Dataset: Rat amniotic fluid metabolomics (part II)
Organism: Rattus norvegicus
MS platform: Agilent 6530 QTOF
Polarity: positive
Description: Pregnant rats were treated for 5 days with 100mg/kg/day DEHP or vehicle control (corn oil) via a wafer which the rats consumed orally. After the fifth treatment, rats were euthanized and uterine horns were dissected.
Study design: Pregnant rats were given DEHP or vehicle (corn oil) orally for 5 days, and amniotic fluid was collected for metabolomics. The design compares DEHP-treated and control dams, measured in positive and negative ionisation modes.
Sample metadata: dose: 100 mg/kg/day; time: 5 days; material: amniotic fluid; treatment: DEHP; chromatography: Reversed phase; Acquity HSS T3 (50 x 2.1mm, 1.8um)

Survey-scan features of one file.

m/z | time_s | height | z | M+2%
156.986 | 1333 | 2.6e3 | - | -
211.933 | 1333 | 2.2e3 | - | -
203.052 | 1333 | 2.2e3 | - | -
253.213 | 1333 | 2.0e3 | - | -
427.263 | 1333 | 2.0e3 | - | -
335.254 | 1333 | 5.8e3 | - | -
381.243 | 1333 | 5.1e3 | - | -
214.918 | 1333 | 4.8e3 | - | -
368.254 | 1333 | 2.0e3 | - | -
328.193 | 1333 | 2.0e3 | - | -
227.146 | 1333 | 1.8e3 | - | -
357.240 | 1334 | 9.4e3 | - | -
683.433 | 1334 | 8.8e3 | 1 | 14
128.986 | 1334 | 3.3e3 | - | -
375.244 | 1334 | 1.8e3 | - | -
727.460 | 1334 | 8.9e3 | 1 | -
397.241 | 1334 | 3.7e3 | 2 | -
428.230 | 1334 | 1.9e3 | - | -
416.772 | 1335 | 4.5e3 | 2 | -
419.255 | 1335 | 4.0e3 | 2 | -
295.644 | 1335 | 2.9e3 | - | -
771.483 | 1335 | 6.5e3 | 1 | -
570.344 | 1335 | 6.4e3 | - | -
296.634 | 1335 | 5.7e3 | - | -
433.785 | 1335 | 5.5e3 | 2 | -
796.968 | 1335 | 4.5e3 | 2 | -
275.134 | 1335 | 4.5e3 | - | -
280.172 | 1335 | 4.1e3 | - | -
815.510 | 1335 | 3.5e3 | 1 | -
602.275 | 1335 | 3.1e3 | - | -
590.241 | 1335 | 3.1e3 | - | -
317.611 | 1335 | 3.1e3 | 2 | -
535.793 | 1335 | 3.0e3 | 1 | -
278.632 | 1335 | 2.8e3 | - | -
550.289 | 1335 | 2.6e3 | - | -
319.608 | 1335 | 1.8e3 | - | -
296.148 | 1336 | 9.2e3 | - | -
765.985 | 1336 | 8.6e3 | 2 | -
598.268 | 1336 | 7.8e3 | 1 | 56
521.637 | 1336 | 7.3e3 | 3 | -
557.290 | 1336 | 7.0e3 | 2 | -
476.280 | 1336 | 6.6e3 | - | -
527.304 | 1336 | 5.6e3 | 2 | -
543.276 | 1336 | 5.3e3 | 2 | -
523.798 | 1336 | 4.9e3 | - | -
417.777 | 1336 | 4.4e3 | 2 | -
440.791 | 1336 | 4.2e3 | - | -
591.261 | 1336 | 4.2e3 | - | -
463.284 | 1336 | 4.1e3 | 1 | -
531.303 | 1336 | 4.1e3 | 2 | -
283.633 | 1336 | 3.9e3 | - | -
764.480 | 1336 | 3.9e3 | - | -
522.795 | 1336 | 3.8e3 | - | -
792.456 | 1336 | 3.0e3 | - | -
403.765 | 1336 | 2.9e3 | 2 | -
537.308 | 1336 | 2.9e3 | - | -
295.648 | 1336 | 2.8e3 | - | -
441.776 | 1336 | 2.8e3 | - | -
596.270 | 1336 | 2.7e3 | - | -
553.285 | 1336 | 2.6e3 | - | -
859.536 | 1336 | 2.6e3 | - | -
773.966 | 1336 | 2.6e3 | - | -
534.789 | 1336 | 2.5e3 | - | -
601.261 | 1336 | 2.2e3 | - | -
476.275 | 1336 | 7.0e3 | - | -
455.295 | 1336 | 5.8e3 | - | -
528.821 | 1336 | 5.5e3 | 2 | -
578.280 | 1336 | 5.2e3 | - | -
318.611 | 1336 | 3.2e3 | - | -
485.295 | 1336 | 3.1e3 | 2 | -
775.985 | 1336 | 3.0e3 | - | -
539.307 | 1336 | 2.8e3 | - | -
572.265 | 1336 | 2.7e3 | - | -
538.294 | 1336 | 2.4e3 | - | -
530.312 | 1336 | 2.2e3 | - | -
507.308 | 1337 | 5.4e3 | 2 | -
277.213 | 1337 | 4.8e3 | - | -
540.316 | 1337 | 4.3e3 | - | -
368.425 | 1337 | 4.8e3 | - | -
289.643 | 1337 | 2.8e3 | - | -
406.330 | 1337 | 2.2e3 | - | -
606.309 | 1337 | 2.0e3 | - | -
480.312 | 1338 | 5.9e3 | - | -
293.163 | 1338 | 5.4e3 | - | -
504.311 | 1338 | 3.4e3 | - | -
299.258 | 1338 | 6.6e3 | - | -
158.998 | 1338 | 4.3e3 | - | -
384.199 | 1338 | 3.6e3 | - | -
140.068 | 1338 | 2.2e3 | - | -
291.163 | 1338 | 2.1e3 | - | -
185.990 | 1339 | 5.0e3 | - | -
365.270 | 1339 | 4.2e3 | - | -
184.112 | 1339 | 3.0e3 | - | -
355.240 | 1339 | 2.6e3 | - | -
369.250 | 1339 | 2.3e3 | - | -
338.262 | 1339 | 2.3e3 | - | -
156.989 | 1339 | 2.2e3 | - | -
357.241 | 1339 | 9.2e3 | 1 | -
505.303 | 1339 | 7.8e3 | - | -
411.286 | 1339 | 5.3e3 | 1 | -
307.248 | 1339 | 4.7e3 | - | -
365.265 | 1339 | 3.8e3 | - | -
319.236 | 1339 | 3.0e3 | - | -
227.145 | 1339 | 2.2e3 | - | -
619.441 | 1339 | 2.0e3 | - | -
408.335 | 1340 | 2.4e3 | - | -
393.291 | 1340 | 1.9e3 | - | -
304.655 | 1340 | 9.6e3 | 2 | -
570.354 | 1340 | 7.5e3 | - | -
144.981 | 1340 | 5.0e3 | - | -
592.336 | 1340 | 4.9e3 | 1 | -
139.981 | 1340 | 3.4e3 | - | -
324.252 | 1340 | 2.1e3 | - | -
229.945 | 1340 | 1.9e3 | - | -
267.259 | 1340 | 1.8e3 | - | -
307.242 | 1341 | 5.9e3 | - | -
259.206 | 1341 | 3.6e3 | - | -
336.254 | 1341 | 2.9e3 | - | -
550.292 | 1341 | 2.8e3 | - | -
269.247 | 1341 | 2.8e3 | - | -
117.956 | 1341 | 2.1e3 | - | -
352.320 | 1342 | 6.8e3 | - | -
185.111 | 1342 | 4.5e3 | - | -
291.229 | 1342 | 3.0e3 | - | -
245.155 | 1342 | 2.0e3 | - | -
216.150 | 1342 | 1.9e3 | - | -
553.328 | 1342 | 6.4e3 | 2 | -
301.641 | 1342 | 3.4e3 | - | -
455.310 | 1342 | 2.8e3 | - | -
630.312 | 1342 | 2.5e3 | - | -
305.662 | 1342 | 1.9e3 | - | -
552.319 | 1343 | 5.7e3 | 2 | -
309.632 | 1343 | 4.7e3 | - | -
289.153 | 1343 | 4.5e3 | - | -
596.284 | 1343 | 3.2e3 | - | -
272.666 | 1343 | 2.9e3 | - | -
330.618 | 1343 | 2.2e3 | - | -
583.305 | 1343 | 2.0e3 | - | -
549.318 | 1343 | 1.9e3 | - | -
543.322 | 1343 | 1.8e3 | - | -
290.641 | 1343 | 9.0e3 | - | -
605.423 | 1343 | 8.6e3 | - | -
612.325 | 1343 | 8.4e3 | 1 | -
520.307 | 1343 | 8.3e3 | 2 | -
502.293 | 1343 | 7.3e3 | 1 | -
602.296 | 1343 | 7.2e3 | 1 | 46
560.310 | 1343 | 6.2e3 | - | -
282.652 | 1343 | 5.3e3 | - | -
373.871 | 1343 | 4.0e3 | - | -
317.617 | 1343 | 3.1e3 | - | -
288.141 | 1343 | 2.9e3 | - | -
551.320 | 1343 | 2.5e3 | - | -
291.640 | 1343 | 2.5e3 | - | -
578.280 | 1343 | 2.3e3 | - | -
334.241 | 1343 | 2.1e3 | - | -
333.242 | 1344 | 7.8e3 | - | -
649.449 | 1344 | 6.7e3 | 1 | -
446.792 | 1344 | 5.2e3 | 2 | -
469.297 | 1344 | 2.4e3 | - | -
470.292 | 1344 | 1.8e3 | - | -
693.476 | 1344 | 4.4e3 | 1 | -
305.019 | 1344 | 1.9e3 | - | -
303.244 | 1345 | 6.4e3 | - | -
339.245 | 1345 | 3.7e3 | - | -
737.501 | 1345 | 3.0e3 | 1 | -
159.609 | 1345 | 2.6e3 | - | -
781.524 | 1345 | 1.9e3 | - | -
277.213 | 1345 | 5.7e3 | - | -
411.233 | 1345 | 3.5e3 | - | -
317.664 | 1345 | 3.3e3 | - | -
416.773 | 1345 | 3.2e3 | - | -
446.286 | 1345 | 3.0e3 | - | -
471.300 | 1345 | 2.4e3 | - | -
417.268 | 1345 | 2.3e3 | - | -
159.611 | 1345 | 2.0e3 | - | -
297.244 | 1345 | 1.9e3 | - | -
352.220 | 1346 | 9.4e3 | - | -
176.612 | 1346 | 7.4e3 | 2 | -
311.192 | 1346 | 5.9e3 | - | -
413.735 | 1346 | 2.7e3 | - | -
596.369 | 1346 | 2.6e3 | - | -
383.254 | 1346 | 2.6e3 | - | -
618.357 | 1346 | 2.6e3 | - | -
311.253 | 1346 | 5.8e3 | 1 | -
539.399 | 1346 | 4.8e3 | - | -
312.185 | 1346 | 3.9e3 | - | -
415.283 | 1346 | 3.7e3 | - | -
354.206 | 1346 | 3.4e3 | - | -
329.244 | 1346 | 2.9e3 | - | -
196.574 | 1346 | 2.8e3 | - | -
299.254 | 1346 | 2.6e3 | - | -
394.761 | 1346 | 2.4e3 | - | -
535.336 | 1346 | 2.0e3 | - | -
273.180 | 1347 | 8.4e3 | - | -
469.313 | 1347 | 8.1e3 | 1 | -
175.113 | 1347 | 8.0e3 | 2 | -
328.160 | 1347 | 7.0e3 | - | -
322.263 | 1347 | 5.5e3 | - | -
324.237 | 1347 | 5.3e3 | - | -
299.189 | 1347 | 5.3e3 | - | -
